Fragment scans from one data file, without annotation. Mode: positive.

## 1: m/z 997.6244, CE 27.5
strong (>30%): 184.0733
medium (5-30%): 520.3398 125.0000 86.0970

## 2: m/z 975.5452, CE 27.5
strong (>30%): 975.5443
weak (<5%): 697.3146

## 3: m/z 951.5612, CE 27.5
strong (>30%): 951.5607 717.4584 633.4014 283.1329
medium (5-30%): 699.4478 517.2703 491.2903 473.2802 451.2232 425.2436 407.2331 381.2537 309.1122 301.1436 287.0550 284.1162 266.1063 265.1219 184.0283 147.0441
weak (<5%): 718.4615 615.3898 557.3376 447.3001 408.2173 389.2236 349.1802 341.1852 327.1232 306.1487 291.1016 235.0965 217.0862 202.0387

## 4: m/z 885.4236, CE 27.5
strong (>30%): 885.4238

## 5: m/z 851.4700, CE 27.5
strong (>30%): 437.2298
weak (<5%): 438.2331 337.1771

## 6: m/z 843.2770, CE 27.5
strong (>30%): 575.1694 325.0723 307.0617
medium (5-30%): 557.1589 405.0388 387.0281 343.0830 289.0509 190.9629 172.9524 154.9417
weak (<5%): 348.0885

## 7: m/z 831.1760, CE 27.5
strong (>30%): 287.0547 163.0389
medium (5-30%): 316.0575 315.0496 145.0284 135.0441 117.0337 89.0391
weak (<5%): 317.0649 272.0313 244.0365

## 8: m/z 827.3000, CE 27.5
strong (>30%): 559.1923 309.0949 291.0836
medium (5-30%): 541.1812 389.0613 273.0733
weak (<5%): 560.1946 523.1729 407.0718 371.0513 174.9856

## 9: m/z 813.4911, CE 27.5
strong (>30%): 813.4910
medium (5-30%): 70.8891
weak (<5%): 571.7828 453.2036 276.0167 213.8496 135.8857 93.0706

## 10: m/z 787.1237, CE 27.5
strong (>30%): 495.0812 219.0177 201.0071
medium (5-30%): 453.0706 369.0493 351.0389 345.0494 327.0390 309.0280 182.9966 116.9862
weak (<5%): 387.0599 243.0177 224.0232 164.9852 134.9966 98.9758

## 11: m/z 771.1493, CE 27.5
strong (>30%): 397.0724 311.0611 293.0507 203.0402 185.0296
medium (5-30%): 479.1042 437.0932 353.0735 335.0611 329.0716 281.0504 275.0402 263.0403 253.0560 251.0403 239.0410 233.0297 227.0399 223.0451 209.0296 167.0188 149.0209 109.0289
weak (<5%): 523.0946 379.0528 316.0671 265.0559 245.0293 241.0554 237.0605 235.0449 208.0462 149.0094 147.0442 81.0343

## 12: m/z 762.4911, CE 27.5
strong (>30%): 184.0734
medium (5-30%): 712.4546 125.0001 86.0971 60.0816

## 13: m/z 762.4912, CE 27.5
strong (>30%): 184.0734
medium (5-30%): 712.4547 125.0001 86.0971 60.0816

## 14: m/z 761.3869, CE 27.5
strong (>30%): 761.3877
weak (<5%): 519.2980 483.1670 184.0746 133.1014 121.1018 119.0860 109.1013 105.0706 95.0863 93.0705 91.0548 85.0289 81.0707 79.0549 67.0550 61.0293 55.0551

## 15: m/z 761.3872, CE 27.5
strong (>30%): 761.3871
weak (<5%): 702.3986 697.2346 681.1912 546.3848 535.2719 483.1639 368.9481 351.3274 333.1512 184.0742 135.1172 121.1017 119.0861 107.0861 105.0707 95.0862 93.0705 91.0543 81.0706 79.0549 69.0707 67.0551

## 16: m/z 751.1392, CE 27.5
strong (>30%): 201.0072
medium (5-30%): 503.0873 413.0390 387.0603 369.0495 351.0388 345.0493 327.0389 224.0233 219.0178 182.9966 164.9852 116.9863 98.9758
weak (<5%): 309.0272 243.0182 161.0126 147.0443 134.9967

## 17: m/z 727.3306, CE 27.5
strong (>30%): 727.3304 505.2049
medium (5-30%): 295.1156 233.0786 232.0709 177.0548
weak (<5%): 377.1207 145.0283

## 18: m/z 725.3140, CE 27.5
strong (>30%): 725.3138 505.2043
medium (5-30%): 295.1153 233.0783 232.0706
weak (<5%): 506.2068 474.1865 163.0391

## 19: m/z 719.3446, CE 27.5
strong (>30%): 622.2786
medium (5-30%): 701.3384 623.2828 621.2697 561.2490 535.2339 476.2202 475.2135 447.2191
weak (<5%): 563.2635 562.2581 547.2343 503.2079 433.2025 417.1712

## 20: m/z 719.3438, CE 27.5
strong (>30%): 622.2786
medium (5-30%): 623.2840 621.2714 561.2510 535.2340 475.2130 447.2186
weak (<5%): 562.2559 503.2064 476.2193 433.2029 417.1697

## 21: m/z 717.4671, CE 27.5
strong (>30%): 717.4678
weak (<5%): 635.4697 545.6854 535.4927 451.1977 107.9003 61.9752

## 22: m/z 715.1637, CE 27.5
strong (>30%): 715.1641
medium (5-30%): 697.1500 543.1339 373.0315
weak (<5%): 544.1396 381.0810 373.0846 313.0631 292.0562 245.0518 239.0236 232.0345 228.9429 219.0189 211.0292 196.0244 190.0247 187.0186 181.0189 177.0547 175.0190 172.9525 169.0186 166.0139 161.0128 160.0141 156.0430 154.0126 151.0083 148.0128 147.0449 145.0083 139.0080 127.0395 116.9863 85.0293

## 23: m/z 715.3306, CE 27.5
strong (>30%): 715.3304
weak (<5%): 518.3447 502.0410 459.9965 436.2151 138.1027 132.1730 60.9365

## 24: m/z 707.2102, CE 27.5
strong (>30%): 425.1142 365.0933 245.0508 185.0296
medium (5-30%): 305.0719 275.0613 263.0616 227.0401 215.0400 203.0401 197.0296 173.0297 161.0296 155.0188 145.0346 143.0189 119.0192
weak (<5%): 455.1260 383.1051 335.0834 293.0714 257.0504 187.0453 167.0186 131.0191

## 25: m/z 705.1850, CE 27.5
strong (>30%): 705.1837 543.1254 381.0710 219.0178 189.0073
medium (5-30%): 525.1198 453.0917 423.0807 399.0816 363.0616 321.0497 303.0390 291.0389 285.0276 279.0392 261.0281 249.0280 237.0283 231.0181 207.0180 201.0073 177.0072 170.9966 158.9967 146.9967 134.9971 128.9861 116.9863 110.9757 98.9759
weak (<5%): 441.0939 351.0597 309.0492 243.0178 173.0123 69.8971

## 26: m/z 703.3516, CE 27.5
strong (>30%): 703.3510 407.1742 221.0697 203.0591
medium (5-30%): 430.1900 412.1797 389.1634 300.0882 299.0802 282.0775 281.0700 56.9657
weak (<5%): 595.2548 425.1857 408.1786 371.1516 305.0940 267.0543 264.0674 255.0901 244.0863 237.0800 226.0754 214.0146 185.0482 116.9863 109.1015 107.0859 98.9756 81.0705 67.0552

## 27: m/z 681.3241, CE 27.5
strong (>30%): 681.3243 459.1989
weak (<5%): 460.2032 331.1151 295.1154

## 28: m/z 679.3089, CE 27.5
strong (>30%): 679.3091 459.1991
weak (<5%): 460.2039 331.1153 295.1152

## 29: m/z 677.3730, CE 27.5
strong (>30%): 677.3710
medium (5-30%): 590.2225 573.2198 546.2330 515.3191 431.1929 402.1534 401.1495
weak (<5%): 659.2199 649.2330 633.2388 631.2260 617.2101 605.2488 591.2247 589.2228 574.2233 562.2285 545.2251 541.1945 518.2387 503.1789 485.1643 475.1839 474.1773 457.1729 446.1448 444.1628 430.1891 429.1843 416.1685 415.1623 414.1579 400.1498 387.1298 365.1053

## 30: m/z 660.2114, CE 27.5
strong (>30%): 156.0422

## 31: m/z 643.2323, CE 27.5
strong (>30%): 643.2312 625.2194
medium (5-30%): 626.2235 565.1955 523.1881 519.1936 393.1053 224.8658 164.9167 70.0723

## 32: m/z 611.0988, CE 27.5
strong (>30%): 268.9825
medium (5-30%): 381.0804 268.9476
weak (<5%): 176.9353 156.0423

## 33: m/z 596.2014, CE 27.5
strong (>30%): 127.0392
medium (5-30%): 375.0931
weak (<5%): 181.0498 85.0291

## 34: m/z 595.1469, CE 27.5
strong (>30%): 433.0941 325.0727 307.0623 190.9630 172.9526
medium (5-30%): 595.1448 451.1041 348.0889 343.0831 289.0510 201.0072 154.9417
weak (<5%): 469.1140 255.0305 219.0179 136.9319

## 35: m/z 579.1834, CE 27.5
strong (>30%): 417.1164 311.0741 291.0974
medium (5-30%): 309.0953 211.1302 149.0212 120.9664
weak (<5%): 273.0829 193.1206 174.9857

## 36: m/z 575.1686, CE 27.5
strong (>30%): 575.1698 325.0726 307.0645 172.9525
medium (5-30%): 557.1599 405.0388 343.0833 289.0518 190.9630 154.9419
weak (<5%): 387.0273 348.0879 255.0303 136.9306

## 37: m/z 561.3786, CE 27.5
strong (>30%): 561.3844 543.3680 335.2578 227.1277 163.1120 135.1169 121.1015 107.0859 95.0861 93.0705 91.0548 81.0705 79.0549 69.0707 67.0550 55.0551
medium (5-30%): 283.1536 277.2169 261.2219 159.1170 149.1326 147.1168 145.1011 133.1017 131.0856 129.0701 119.0857 117.0702 109.1016 105.0704 97.1018 95.0498 83.0860 81.0342 71.0862 57.0343

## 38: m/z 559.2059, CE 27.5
strong (>30%): 291.0970
medium (5-30%): 309.0949 211.1305 120.9664
weak (<5%): 273.0879 193.1201

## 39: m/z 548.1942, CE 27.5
strong (>30%): 298.0969 136.0619
weak (<5%): 61.0115

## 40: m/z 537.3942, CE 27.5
strong (>30%): 537.3917 519.3837 109.1015 95.0860
medium (5-30%): 463.3198 449.3051 395.2579 187.1486 177.1641 173.1328 163.1489 161.1324 159.1169 149.1330 147.1167 145.1015 137.1327 137.0960 135.1172 133.1013 131.0858 123.1169 121.1015 119.0857 117.0703 107.0859 105.0704 93.0706 91.0548 83.0863 81.0705 79.0549 69.0707 67.0550 57.0706 55.0550

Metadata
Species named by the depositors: Solidago canadensis
Acquired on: Q Exactive
Dataset: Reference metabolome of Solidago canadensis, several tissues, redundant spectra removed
